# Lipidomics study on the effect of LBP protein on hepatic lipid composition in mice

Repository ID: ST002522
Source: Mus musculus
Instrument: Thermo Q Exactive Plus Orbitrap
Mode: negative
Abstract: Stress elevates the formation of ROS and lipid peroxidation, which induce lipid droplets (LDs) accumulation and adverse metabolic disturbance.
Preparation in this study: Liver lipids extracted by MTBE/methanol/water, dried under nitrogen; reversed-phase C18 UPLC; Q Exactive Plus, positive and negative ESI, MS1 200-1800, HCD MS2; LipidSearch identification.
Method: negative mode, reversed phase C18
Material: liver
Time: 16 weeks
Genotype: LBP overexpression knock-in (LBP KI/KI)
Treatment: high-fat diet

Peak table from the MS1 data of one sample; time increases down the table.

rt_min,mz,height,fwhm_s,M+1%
7.88,1055.4582,2.5e5,7,-
7.88,214.3784,2.1e5,7,-
7.88,983.4569,1.7e5,15,-
7.88,977.4657,1.7e5,6,41
7.88,1025.4251,1.7e5,7,50
7.88,955.4828,1.6e5,7,-
7.88,957.4364,1.6e5,6,76
7.88,1123.4430,1.4e5,6,-
7.88,1093.4109,1.4e5,6,-
7.88,377.0832,1.3e5,17,-
7.88,1197.4491,1.2e5,7,-
7.88,214.6294,1.2e5,7,-
7.88,266.1494,1.1e5,77,-
7.88,214.3848,1.0e5,7,-
7.88,1191.4321,9.5e4,6,-
7.88,241.1063,9.3e4,8,-
7.88,1092.4045,8.6e4,6,-
7.88,255.1583,7.9e4,68,-
7.88,390.8674,6.3e4,18,-
7.88,273.1326,6.3e4,19,-
7.88,527.3554,5.2e4,41,-
7.88,243.1947,5.1e4,37,-
7.88,342.2341,5.0e4,14,-
7.90,1010.5304,2.0e5,10,60
7.90,1009.4689,1.2e5,11,64
7.90,228.1585,9.4e4,18,-
7.90,1077.4537,8.7e4,10,95
7.90,393.8911,7.5e4,61,-
7.90,297.1686,7.2e4,50,-
7.90,266.0188,7.0e4,8,-
7.90,933.5236,6.9e4,7,-
7.90,236.1035,6.7e4,11,-
7.90,472.3329,5.9e4,37,-
7.90,203.0906,4.7e4,23,-
7.92,810.5020,1.6e5,5,-
7.92,1078.5161,1.3e5,6,-
7.92,229.1062,9.6e4,37,-
7.92,283.2258,5.8e4,11,-
7.92,225.1476,4.7e4,34,-
7.95,226.9641,1.5e5,305,-
7.95,333.1330,1.5e5,111,-
7.95,313.1635,5.5e4,25,-
7.95,309.1689,5.1e4,40,-
7.95,275.1481,4.9e4,29,-
7.97,960.5142,2.7e5,5,51
7.97,1081.4733,1.4e5,6,-
7.97,229.8723,1.0e5,88,-
7.97,269.1740,6.0e4,54,-
7.97,313.2000,5.6e4,58,-
7.99,916.5270,2.9e5,7,47
7.99,301.5439,2.0e5,6,-
7.99,220.8822,1.7e5,7,-
7.99,1155.4762,1.6e5,7,49
7.99,941.4874,1.6e5,5,66
7.99,1013.4865,1.6e5,6,65
7.99,1051.4425,1.5e5,13,74
7.99,984.5138,1.4e5,6,-
7.99,865.5226,9.8e4,10,-
7.99,335.8887,9.2e4,80,-
7.99,217.1060,6.7e4,14,-
7.99,282.2498,5.7e4,44,-
7.99,298.9999,4.7e4,7,-
8.02,842.5120,1.4e5,10,-
8.02,1217.4451,7.1e4,6,-
8.02,215.1634,6.5e4,19,-
8.02,215.9858,6.1e4,14,-
8.02,214.1431,5.9e4,45,-
8.02,201.1477,5.9e4,73,-
8.02,513.3761,5.3e4,11,-
8.02,396.8897,4.4e4,11,-
8.02,214.0129,4.2e4,12,-
8.04,211.8808,1.8e5,149,-
8.04,934.4325,5.8e4,8,-
8.04,213.0133,5.0e4,39,-
8.04,249.8057,4.6e4,8,-
8.04,386.8570,4.1e4,10,-
8.06,694.4259,2.7e5,7,-
8.06,664.4159,2.7e5,7,-
8.06,969.4878,1.6e5,7,59
8.06,940.4489,1.4e5,10,-
8.06,1037.4753,8.3e4,7,-
8.06,1008.4376,8.1e4,8,-
8.06,252.7760,4.1e4,6,-
8.09,850.4802,1.4e5,10,59
8.09,435.8911,1.1e5,150,-
8.09,921.5469,1.0e5,6,-
8.09,343.2466,1.0e5,51,-
8.09,989.5364,7.0e4,10,-
8.09,536.8185,4.6e4,12,-
8.09,204.9387,4.4e4,7,-
8.11,837.5434,1.2e5,6,-
8.11,588.8332,5.0e4,26,-
8.13,203.0584,9.6e4,372,-
8.13,878.2120,8.4e4,6,-
8.13,745.4796,7.8e4,26,58
8.13,443.8624,6.6e4,36,-
8.13,325.8598,5.6e4,38,-
8.13,236.0133,4.0e4,24,-
8.16,936.5142,2.5e5,13,57
8.16,927.5182,2.5e5,6,45
8.16,769.4988,2.0e5,6,45
8.16,1004.5027,1.2e5,13,63
8.16,307.1894,7.5e4,53,-
8.16,790.5113,5.9e4,12,-
8.16,930.4969,5.7e4,8,-
8.16,424.9085,5.1e4,40,-
8.16,540.8177,5.1e4,36,-
8.16,507.8721,4.6e4,17,-
8.16,271.1532,4.1e4,22,-
8.16,281.2103,3.9e4,11,-
8.18,900.5712,1.5e5,7,-
8.18,1072.4891,8.4e4,11,-
8.18,255.1946,5.0e4,33,-
8.18,390.9030,5.0e4,14,-
8.18,233.9283,4.8e4,15,-
8.18,410.8617,4.5e4,38,-
8.20,840.5266,2.1e5,7,50
8.20,908.5129,2.0e5,7,39
8.20,980.5132,1.9e5,7,40
8.20,902.5167,1.7e5,6,-
8.20,996.4872,1.6e5,6,-
8.20,1048.4996,1.5e5,7,67
8.20,1122.5024,1.5e5,7,62
8.20,1064.4740,1.5e5,6,48
8.20,976.5009,1.3e5,7,52
8.20,1116.4881,1.3e5,7,-
8.20,527.3916,1.1e5,10,-
8.20,212.6389,1.1e5,7,-
8.20,307.0339,9.1e4,36,-
8.20,935.5266,8.8e4,7,-
8.20,934.5165,7.9e4,6,-
8.20,1190.4917,7.5e4,6,-
8.20,998.4859,6.2e4,8,-
8.20,993.4878,5.2e4,6,-
8.20,946.4701,4.6e4,10,-
8.20,334.8951,4.6e4,43,-
8.20,560.8823,4.5e4,18,-
8.20,429.8741,4.4e4,13,-
8.20,365.8833,4.2e4,24,-
8.23,854.4906,1.4e5,8,-
8.23,1044.4881,9.7e4,8,-
8.23,228.9582,9.5e4,22,-
8.23,202.0127,8.5e4,59,-
8.23,270.2136,7.6e4,8,-
8.23,329.2311,7.4e4,39,-
8.23,293.2102,5.8e4,79,-
8.23,271.1896,5.7e4,39,-
8.23,1028.5023,5.7e4,19,-
8.23,296.2292,5.1e4,26,-
8.23,221.8404,5.0e4,40,-
8.23,323.1841,4.3e4,18,-
8.25,960.5151,1.4e5,8,45
8.25,922.4764,1.0e5,8,40
8.25,393.8911,5.4e4,33,-
8.25,557.4548,4.1e4,7,-
8.25,228.7967,4.1e4,17,-
8.27,498.9121,5.8e4,40,-
8.27,244.8863,4.8e4,39,-
8.30,940.4503,1.3e5,7,-
8.30,734.8244,6.2e4,17,-
8.30,299.2205,5.4e4,36,-
8.30,634.8207,4.7e4,22,-
8.30,420.9036,4.7e4,22,-
8.30,520.8473,4.3e4,14,-
8.32,602.4792,3.0e5,7,45
8.32,823.5447,2.7e5,7,-
8.32,828.4756,2.4e5,7,44
8.32,896.4620,1.2e5,6,-
8.32,249.8059,6.4e4,24,-
8.32,604.8690,5.1e4,20,-
8.34,813.4862,2.7e5,7,-
8.34,881.4722,1.2e5,7,-
8.34,239.9474,8.4e4,17,-
8.34,949.4602,6.7e4,6,-
8.34,820.5080,5.3e4,7,-
8.34,376.9008,4.9e4,24,-
8.37,995.5027,1.9e5,7,-
8.37,921.5475,1.0e5,6,-
8.37,255.1217,6.0e4,64,-
8.37,262.8779,5.7e4,25,-
8.37,214.9923,5.3e4,6,-
8.37,267.0715,4.8e4,14,-
8.37,396.8893,4.5e4,21,-
8.37,269.1375,3.9e4,28,-
8.37,401.1199,3.9e4,18,-
8.39,1040.4731,8.0e4,6,-
8.39,1108.4609,6.6e4,7,-
8.39,231.0028,5.3e4,37,-
8.39,303.1427,4.4e4,18,-
8.41,1030.5177,2.3e5,8,59
8.41,1098.5026,1.4e5,7,-
8.41,956.5129,1.2e5,6,-
8.41,1092.4885,8.1e4,8,-
8.41,1024.5010,7.9e4,10,-
8.41,219.8435,7.0e4,76,-
8.41,1166.4919,6.6e4,8,-
8.41,878.5188,5.8e4,6,-
8.41,206.6391,5.1e4,6,-
8.41,900.5720,5.0e4,6,-
8.41,404.9267,4.3e4,18,-
